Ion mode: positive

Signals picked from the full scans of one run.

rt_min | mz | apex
9.61 | 102.093 | 1.8e1
9.61 | 115.967 | 2.1e1
9.61 | 184.990 | 2.0e1
9.62 | 115.971 | 1.9e1
9.62 | 101.513 | 6.1e0
9.63 | 186.963 | 4.2e1
9.63 | 185.991 | 1.4e1
9.64 | 113.019 | 1.5e1
9.64 | 117.965 | 9.1e0
9.64 | 114.977 | 7.1e0
9.66 | 128.956 | 4.5e1
9.67 | 102.126 | 7.7e0
9.67 | 153.989 | 7.1e0
9.67 | 124.963 | 6.1e0
9.68 | 159.969 | 1.0e1
9.70 | 128.958 | 4.4e1
9.70 | 112.965 | 1.2e1
9.71 | 202.011 | 5.9e0
9.72 | 155.002 | 3.7e1
9.72 | 111.522 | 2.5e1
9.72 | 141.002 | 1.2e1
9.72 | 130.972 | 3.6e1
9.72 | 139.992 | 3.1e1
9.72 | 115.967 | 2.3e1
9.72 | 117.959 | 8.0e0
9.73 | 185.991 | 1.3e1
9.73 | 142.991 | 8.1e0
9.74 | 243.893 | 8.8e0
9.75 | 107.070 | 6.8e0
9.76 | 100.012 | 1.0e1
9.77 | 184.990 | 1.9e1
9.78 | 100.510 | 2.9e1
9.78 | 183.087 | 2.2e1
9.78 | 159.973 | 9.1e0
9.79 | 125.974 | 7.1e0
9.80 | 158.008 | 1.2e1
9.80 | 275.892 | 9.1e0
9.80 | 303.893 | 9.1e0
9.81 | 140.998 | 1.0e1
9.83 | 201.010 | 2.9e1
9.83 | 241.890 | 2.2e1
9.83 | 141.006 | 1.0e1
9.83 | 138.979 | 6.3e0
9.85 | 387.186 | 5.7e0
9.86 | 112.522 | 1.5e1
9.86 | 149.956 | 8.2e0
9.87 | 143.964 | 2.0e1
9.87 | 165.986 | 8.1e0
9.87 | 155.973 | 5.6e0
9.89 | 145.966 | 1.0e1
9.89 | 117.962 | 8.1e0
9.89 | 140.968 | 6.2e0
9.90 | 100.012 | 8.8e0
9.91 | 112.962 | 1.3e1
9.91 | 130.008 | 1.0e1
9.92 | 107.074 | 6.1e0
9.93 | 184.993 | 2.3e1
9.93 | 183.986 | 9.1e0
9.94 | 102.094 | 1.4e1
9.94 | 446.258 | 1.2e1
9.94 | 113.014 | 1.0e1
9.97 | 115.972 | 2.6e1
9.98 | 112.521 | 1.4e1
9.99 | 415.219 | 2.0e1
9.99 | 184.987 | 2.0e1
10.00 | 158.015 | 1.1e1
10.00 | 100.016 | 9.1e0
10.01 | 172.001 | 1.0e1
10.04 | 140.957 | 1.0e1
10.05 | 145.972 | 9.1e0
10.05 | 186.963 | 3.4e1
10.05 | 111.985 | 2.3e1
10.05 | 446.263 | 1.3e1
10.05 | 347.309 | 5.1e0
10.06 | 115.970 | 1.9e1
10.06 | 117.964 | 9.1e0
10.07 | 360.306 | 6.1e0
10.08 | 182.988 | 3.7e1
10.08 | 102.013 | 4.1e0
10.09 | 112.959 | 1.1e1
10.10 | 101.010 | 5.1e0
10.11 | 242.890 | 7.1e0
10.11 | 303.888 | 6.5e0
10.12 | 139.991 | 3.0e1
10.12 | 253.913 | 4.1e0
10.13 | 143.964 | 1.7e1
10.13 | 101.076 | 8.1e0
10.14 | 110.524 | 8.1e0
10.15 | 154.997 | 3.1e1
10.15 | 337.244 | 2.4e1
10.15 | 139.997 | 2.4e1
10.15 | 346.300 | 2.2e1
10.15 | 149.956 | 5.6e0
10.15 | 124.958 | 5.1e0
10.15 | 149.137 | 4.1e0
10.16 | 360.325 | 8.1e0
10.16 | 661.383 | 5.1e0
10.16 | 497.318 | 3.9e1
10.16 | 153.983 | 8.5e0
10.17 | 111.989 | 1.3e1
10.18 | 699.371 | 4.2e1
10.19 | 659.368 | 3.4e1
10.19 | 113.018 | 9.1e0
10.21 | 730.295 | 4.5e1
10.21 | 201.016 | 3.0e1
10.21 | 498.325 | 1.7e1
10.21 | 700.362 | 1.4e1
10.22 | 140.959 | 6.3e0
10.22 | 615.295 | 6.1e0
10.22 | 102.131 | 5.1e0
10.22 | 390.331 | 2.1e1
10.22 | 113.023 | 1.1e1
10.22 | 117.965 | 8.1e0
10.22 | 355.290 | 6.1e0
10.23 | 367.151 | 3.4e1
10.23 | 182.985 | 3.3e1
10.23 | 100.017 | 1.0e1
10.23 | 100.957 | 5.1e0
10.23 | 101.011 | 5.1e0
10.24 | 154.997 | 3.1e1
10.24 | 381.267 | 2.9e1
10.24 | 731.289 | 2.1e1
10.24 | 660.382 | 1.6e1
10.24 | 145.957 | 1.6e1
10.24 | 110.520 | 8.8e0
10.24 | 741.298 | 4.1e0
10.25 | 390.323 | 3.1e1
10.25 | 158.014 | 1.2e1
10.26 | 111.986 | 1.4e1
10.26 | 142.962 | 1.3e1
10.26 | 285.125 | 6.1e0
10.27 | 153.010 | 5.1e0
10.27 | 130.974 | 2.9e1
10.27 | 730.278 | 2.8e1
10.27 | 165.992 | 1.2e1
10.28 | 128.953 | 3.9e1
10.28 | 130.969 | 3.3e1
10.28 | 143.963 | 2.9e1
10.28 | 368.146 | 1.3e1
10.28 | 140.999 | 1.2e1
10.32 | 346.295 | 2.2e1
10.32 | 202.016 | 8.1e0
10.32 | 126.967 | 5.1e0
10.33 | 137.986 | 5.1e0
10.33 | 425.291 | 1.1e1
10.33 | 130.006 | 7.1e0
10.34 | 114.018 | 6.1e0
10.35 | 128.957 | 3.8e1
10.35 | 112.964 | 8.7e0
10.36 | 520.254 | 2.1e1
10.36 | 493.292 | 5.1e0
10.38 | 113.015 | 1.6e1
10.38 | 151.103 | 5.1e0
10.39 | 115.966 | 1.8e1
10.39 | 492.274 | 1.0e1
10.39 | 112.952 | 7.2e0
10.40 | 154.998 | 3.2e1
10.41 | 367.155 | 2.4e1
10.41 | 381.267 | 2.2e1
10.41 | 137.972 | 1.0e1
10.41 | 153.960 | 5.1e0
10.42 | 412.217 | 6.1e0
10.42 | 333.141 | 5.1e0
10.43 | 115.971 | 1.8e1
10.43 | 434.346 | 6.1e0
10.43 | 382.287 | 6.1e0
10.44 | 113.019 | 1.5e1
10.44 | 158.007 | 8.1e0
10.44 | 733.277 | 5.1e0
10.44 | 125.968 | 5.1e0
10.44 | 224.003 | 4.9e0
10.44 | 127.969 | 4.1e0
10.44 | 354.279 | 4.5e1
10.44 | 100.016 | 8.1e0
10.46 | 497.319 | 3.6e1
10.46 | 368.153 | 2.4e1
10.46 | 309.218 | 8.0e0
10.47 | 367.150 | 3.9e1
10.47 | 186.966 | 3.0e1
10.47 | 243.211 | 1.1e1
10.47 | 139.021 | 6.1e0
10.48 | 659.366 | 3.5e1
10.48 | 130.974 | 2.9e1
10.48 | 366.159 | 2.7e1
10.48 | 169.980 | 8.8e0
10.48 | 365.657 | 7.1e0
10.49 | 261.227 | 3.7e1
10.49 | 143.965 | 2.2e1
10.49 | 705.330 | 1.2e1
10.49 | 163.066 | 5.1e0
10.49 | 367.654 | 1.7e1
10.49 | 677.378 | 1.4e1
10.49 | 223.994 | 1.2e1
10.49 | 229.151 | 6.1e0
10.50 | 595.289 | 1.4e1
10.50 | 142.973 | 1.1e1
10.50 | 275.203 | 9.9e0
10.50 | 165.991 | 9.5e0
10.51 | 243.220 | 1.0e1
10.51 | 112.517 | 9.0e0
